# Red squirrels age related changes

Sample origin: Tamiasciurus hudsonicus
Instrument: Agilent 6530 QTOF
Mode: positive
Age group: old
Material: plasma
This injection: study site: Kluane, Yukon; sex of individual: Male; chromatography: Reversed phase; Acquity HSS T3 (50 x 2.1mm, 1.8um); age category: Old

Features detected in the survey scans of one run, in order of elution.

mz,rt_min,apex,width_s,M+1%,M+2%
657.406,23.05,4.8e3,3,-,-
658.404,23.05,4.8e3,3,-,-
640.409,23.05,4.7e3,3,-,-
423.307,23.05,4.6e3,4,-,-
393.232,23.05,4.2e3,2,-,-
424.935,23.05,4.2e3,3,-,-
412.254,23.05,4.1e3,3,-,-
659.898,23.05,3.9e3,2,-,-
705.473,23.05,3.6e3,5,65,-
411.925,23.05,3.5e3,3,-,-
636.933,23.05,3.5e3,4,-,-
625.428,23.05,3.4e3,6,-,-
595.404,23.06,1.1e4,4,74,-
579.424,23.06,1.0e4,4,43,-
617.426,23.06,9.5e3,2,-,-
601.449,23.06,7.0e3,3,-,-
637.395,23.06,6.8e3,4,-,-
623.450,23.06,6.5e3,3,66,-
617.919,23.06,6.4e3,3,-,-
637.886,23.06,4.4e3,3,-,-
614.380,23.06,4.3e3,2,-,-
592.918,23.06,4.2e3,4,-,-
636.390,23.06,3.9e3,3,-,-
790.555,23.06,3.3e3,6,-,-
365.202,23.07,1.7e4,2,-,-
347.228,23.07,1.6e4,3,-,-
551.379,23.07,1.3e4,4,68,-
573.392,23.07,1.2e4,3,72,-
585.884,23.07,9.7e3,4,-,-
367.198,23.07,7.8e3,3,-,-
366.214,23.07,5.3e3,3,-,-
615.874,23.07,4.8e3,3,-,-
358.308,23.07,4.7e3,3,-,-
336.326,23.07,4.5e3,3,-,-
548.897,23.07,4.0e3,2,-,-
559.369,23.07,3.6e3,5,-,-
592.372,23.07,3.5e3,2,-,-
581.378,23.07,3.2e3,3,-,-
529.365,23.08,1.2e4,3,65,-
269.248,23.08,8.0e3,3,-,-
585.888,23.08,7.3e3,4,-,-
535.397,23.08,5.8e3,3,59,-
174.117,23.08,4.6e3,3,-,-
593.858,23.08,4.5e3,3,-,-
571.847,23.08,4.5e3,3,-,-
365.896,23.08,3.8e3,2,-,-
380.571,23.08,3.7e3,3,-,-
390.225,23.08,3.7e3,4,-,-
526.884,23.08,3.6e3,2,-,-
547.352,23.08,3.3e3,2,-,-
507.353,23.09,1.1e4,2,53,-
964.717,23.09,7.6e3,3,69,28
491.376,23.09,3.4e3,3,-,-
544.330,23.09,3.3e3,4,-,-
504.871,23.09,3.2e3,2,-,-
471.839,23.09,2.2e4,3,56,-
876.683,23.09,1.2e4,3,44,21
920.693,23.09,9.5e3,3,-,-
463.330,23.09,6.1e3,4,56,-
927.679,23.09,5.3e3,2,-,-
323.258,23.09,4.6e3,3,-,-
693.462,23.09,4.2e3,4,-,-
427.282,23.09,3.4e3,3,-,-
449.826,23.10,1.6e4,3,51,-
583.368,23.10,1.6e4,2,-,-
832.636,23.10,1.2e4,3,48,-
453.322,23.10,1.0e4,2,-,-
427.812,23.10,9.2e3,3,52,-
408.280,23.11,1.6e4,3,47,-
788.605,23.11,1.3e4,3,47,-
744.584,23.11,1.2e4,4,41,14
182.971,23.11,5.8e3,13,-,-
439.319,23.11,4.6e3,3,-,-
405.796,23.11,3.7e3,3,-,-
700.558,23.12,1.1e4,3,-,-
701.554,23.12,1.0e4,5,-,-
933.753,23.12,3.7e3,7,-,-
669.468,23.12,3.3e3,4,-,-
139.984,23.12,3.2e3,10,-,-
191.109,23.13,1.5e4,3,25,-
656.531,23.13,1.1e4,3,-,-
612.505,23.13,9.7e3,3,-,-
335.227,23.13,7.2e3,2,-,-
437.346,23.13,5.0e3,2,-,-
311.236,23.13,4.4e3,3,-,-
425.268,23.14,1.4e4,4,27,-
74.097,23.14,1.1e4,3,-,-
149.023,23.14,5.8e3,3,-,-
464.375,23.14,5.3e3,3,-,-
493.214,23.14,4.5e3,3,-,-
279.159,23.14,3.9e3,2,-,-
569.475,23.14,3.8e3,4,-,-
485.382,23.14,1.9e4,3,32,-
566.419,23.14,1.2e4,4,-,-
786.596,23.14,4.2e3,9,-,-
569.384,23.14,4.2e3,3,39,-
441.355,23.15,1.1e4,2,-,-
336.291,23.16,2.0e4,4,32,-
259.191,23.16,1.5e4,3,18,-
473.241,23.16,1.1e4,3,33,48
